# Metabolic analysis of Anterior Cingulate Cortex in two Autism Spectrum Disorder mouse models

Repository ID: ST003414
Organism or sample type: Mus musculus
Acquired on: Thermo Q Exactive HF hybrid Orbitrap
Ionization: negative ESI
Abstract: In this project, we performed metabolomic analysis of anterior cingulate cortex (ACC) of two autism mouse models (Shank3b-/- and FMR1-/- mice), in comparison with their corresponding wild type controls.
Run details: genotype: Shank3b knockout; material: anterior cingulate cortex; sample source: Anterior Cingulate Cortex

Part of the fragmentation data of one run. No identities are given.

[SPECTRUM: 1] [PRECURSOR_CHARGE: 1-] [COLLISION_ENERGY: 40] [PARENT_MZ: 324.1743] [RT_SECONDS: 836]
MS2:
59.0205  87
76.9704  188
159.9419  78
288.1543  154
306.1595  999
324.1746  812

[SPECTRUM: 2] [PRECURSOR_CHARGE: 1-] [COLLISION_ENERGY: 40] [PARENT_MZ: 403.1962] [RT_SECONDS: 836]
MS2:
73.0369  177
76.9704  391
156.9449  181
176.1631  162
208.9017  183
243.2048  166
302.2959  425
303.1824  491
321.1934  999
403.1944  303

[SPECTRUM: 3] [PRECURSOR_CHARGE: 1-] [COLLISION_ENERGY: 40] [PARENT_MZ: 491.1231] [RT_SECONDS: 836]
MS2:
66.0452  242
100.9823  290
267.8986  282
302.2996  549
311.1644  313
321.9246  303
491.1188  999

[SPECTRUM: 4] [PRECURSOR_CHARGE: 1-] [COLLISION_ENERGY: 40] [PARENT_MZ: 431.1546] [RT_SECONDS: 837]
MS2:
59.0140  300
63.9641  215
72.9511  182
72.9562  180
116.9291  953
142.9257  999
160.9361  491
302.3018  686
387.1442  222
431.1561  453

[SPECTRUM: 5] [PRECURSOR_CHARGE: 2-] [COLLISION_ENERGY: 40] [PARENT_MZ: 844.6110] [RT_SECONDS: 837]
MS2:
279.2348  226
281.2486  782
303.3955  119
457.7416  118
505.3650  135
616.0689  134
693.8057  134
770.5713  999
795.1354  124
1495.8993  133

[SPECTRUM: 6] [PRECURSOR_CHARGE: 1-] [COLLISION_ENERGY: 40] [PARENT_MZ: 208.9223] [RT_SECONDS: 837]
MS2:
59.0140  137
114.5561  85
178.9117  999
191.6293  82
199.6048  82
208.9229  120

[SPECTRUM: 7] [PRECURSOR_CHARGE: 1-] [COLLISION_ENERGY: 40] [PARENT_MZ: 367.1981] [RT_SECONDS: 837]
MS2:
55.7497  879
66.2124  829
67.4156  853
70.3045  950
202.9851  999
214.1232  948
256.4122  900
273.9677  956

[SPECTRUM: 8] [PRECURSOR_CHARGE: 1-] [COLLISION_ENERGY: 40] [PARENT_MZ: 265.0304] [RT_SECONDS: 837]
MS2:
96.9607  178
131.0146  198
133.0096  999
142.9251  76
221.0249  190
265.0314  205

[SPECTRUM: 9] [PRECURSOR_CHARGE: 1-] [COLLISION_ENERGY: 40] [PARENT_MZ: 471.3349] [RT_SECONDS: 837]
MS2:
142.9246  81
208.7745  72
208.9769  324
210.9567  118
226.9871  447
282.2236  999
302.3045  105
363.1481  97
381.1597  440
471.3350  643

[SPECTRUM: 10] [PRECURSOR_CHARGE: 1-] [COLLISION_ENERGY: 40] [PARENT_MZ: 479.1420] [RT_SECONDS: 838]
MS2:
78.0882  450
88.0111  507
92.1172  427
116.9288  799
136.8387  436
210.0704  537
234.9881  999
260.8042  525
421.1167  614
479.1455  856

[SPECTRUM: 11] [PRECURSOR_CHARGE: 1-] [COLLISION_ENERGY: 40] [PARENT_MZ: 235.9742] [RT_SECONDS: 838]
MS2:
59.0140  999
191.9847  78
235.9737  52

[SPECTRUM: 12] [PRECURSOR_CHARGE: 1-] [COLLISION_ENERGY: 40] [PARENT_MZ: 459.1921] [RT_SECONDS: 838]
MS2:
58.0277  125
149.1333  156
154.9479  999
177.8091  135
214.9159  219
302.2981  703
399.1697  445

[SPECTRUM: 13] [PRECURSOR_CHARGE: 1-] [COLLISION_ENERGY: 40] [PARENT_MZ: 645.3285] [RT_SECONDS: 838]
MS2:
111.0928  63
168.9241  66
183.0138  294
311.1687  999
596.1279  71
645.3264  153

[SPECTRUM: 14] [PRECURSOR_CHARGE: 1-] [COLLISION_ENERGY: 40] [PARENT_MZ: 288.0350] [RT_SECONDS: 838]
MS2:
52.0616  110
101.1348  123
102.0969  121
129.0853  123
141.9307  129
142.9253  144
245.2461  131
288.0348  999

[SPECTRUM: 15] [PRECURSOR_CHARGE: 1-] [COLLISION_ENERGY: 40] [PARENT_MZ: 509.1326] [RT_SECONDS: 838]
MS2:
62.0737  171
116.9287  999
190.0589  197
295.3549  181
320.8134  180

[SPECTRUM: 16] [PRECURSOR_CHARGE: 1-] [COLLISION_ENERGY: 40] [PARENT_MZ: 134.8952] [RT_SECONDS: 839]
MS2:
99.9263  66
105.0572  6
117.9197  6
120.9772  6
134.8951  999

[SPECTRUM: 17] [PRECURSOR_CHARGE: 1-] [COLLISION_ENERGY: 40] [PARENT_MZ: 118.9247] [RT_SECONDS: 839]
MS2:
99.9261  19
101.9239  26
118.9246  999

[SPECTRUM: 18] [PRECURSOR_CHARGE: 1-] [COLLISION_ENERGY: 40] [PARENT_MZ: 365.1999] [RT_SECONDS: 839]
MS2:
74.8869  83
120.9773  843
138.9888  169
183.0127  326
246.0918  92
302.2992  109
311.1685  999
329.4038  83
329.9943  83
365.2022  253

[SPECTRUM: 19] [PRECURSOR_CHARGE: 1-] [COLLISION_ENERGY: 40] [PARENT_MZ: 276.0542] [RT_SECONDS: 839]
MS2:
79.9576  356
130.0178  824
131.0139  999
144.0335  332
145.0300  454
232.0475  341
276.0548  385

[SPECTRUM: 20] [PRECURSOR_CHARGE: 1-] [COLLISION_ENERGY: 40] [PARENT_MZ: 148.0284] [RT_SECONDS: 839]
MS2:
57.5083  966
67.9404  842
74.6569  977
99.3812  982
134.6014  999

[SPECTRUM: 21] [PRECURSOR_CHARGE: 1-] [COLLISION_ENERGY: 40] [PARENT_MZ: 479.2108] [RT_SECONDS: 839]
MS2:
92.8938  156
116.9286  193
197.1704  174
202.9758  198
234.9877  281
302.2902  349
479.2106  999

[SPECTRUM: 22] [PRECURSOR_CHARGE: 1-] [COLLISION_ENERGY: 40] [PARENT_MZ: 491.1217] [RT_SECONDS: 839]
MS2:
80.9666  203
112.0495  190
142.9260  230
411.4442  215
491.1235  999

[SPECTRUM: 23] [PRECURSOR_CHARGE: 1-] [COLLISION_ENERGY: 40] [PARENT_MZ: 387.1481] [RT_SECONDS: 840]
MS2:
99.9260  55
115.9211  76
116.9289  999
239.8598  50
242.2753  46
293.0554  54
302.2936  102
343.1399  355
387.1478  439

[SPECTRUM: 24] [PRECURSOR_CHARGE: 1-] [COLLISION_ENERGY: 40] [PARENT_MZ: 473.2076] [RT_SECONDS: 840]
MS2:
52.9786  608
142.9254  800
168.9630  791
273.9586  762
302.2963  826
383.1597  999

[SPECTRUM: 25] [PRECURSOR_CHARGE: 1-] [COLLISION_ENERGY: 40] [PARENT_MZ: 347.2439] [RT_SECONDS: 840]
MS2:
59.0139  471
99.9262  922
269.2935  435
275.1902  421
302.3023  999

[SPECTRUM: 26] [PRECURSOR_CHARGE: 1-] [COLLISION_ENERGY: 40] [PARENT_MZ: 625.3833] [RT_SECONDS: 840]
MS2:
50.0363  55
140.0980  56
210.9557  55
212.9354  53
311.1656  54
363.1506  326
365.1269  108
381.1597  999
623.4725  54
625.3824  298

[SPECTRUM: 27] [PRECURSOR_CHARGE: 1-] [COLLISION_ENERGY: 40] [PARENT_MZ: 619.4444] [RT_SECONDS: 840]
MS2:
71.0550  188
244.1327  194
254.8622  215
297.2427  999
302.2869  323
334.7177  193
566.0797  192

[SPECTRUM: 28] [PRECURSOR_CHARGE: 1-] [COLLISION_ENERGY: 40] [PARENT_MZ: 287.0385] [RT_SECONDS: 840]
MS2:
95.8892  154
142.9252  240
256.7780  200
287.0385  999

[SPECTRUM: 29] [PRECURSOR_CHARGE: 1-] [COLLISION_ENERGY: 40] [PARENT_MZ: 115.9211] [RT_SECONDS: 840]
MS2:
99.9261  403
115.9210  999

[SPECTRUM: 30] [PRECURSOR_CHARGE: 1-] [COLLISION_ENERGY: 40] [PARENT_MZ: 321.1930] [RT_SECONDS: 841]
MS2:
74.9910  38
76.9703  444
94.9810  75
134.9943  43
150.9893  85
152.9686  37
287.1509  63
303.1823  418
305.1613  67
321.1928  999
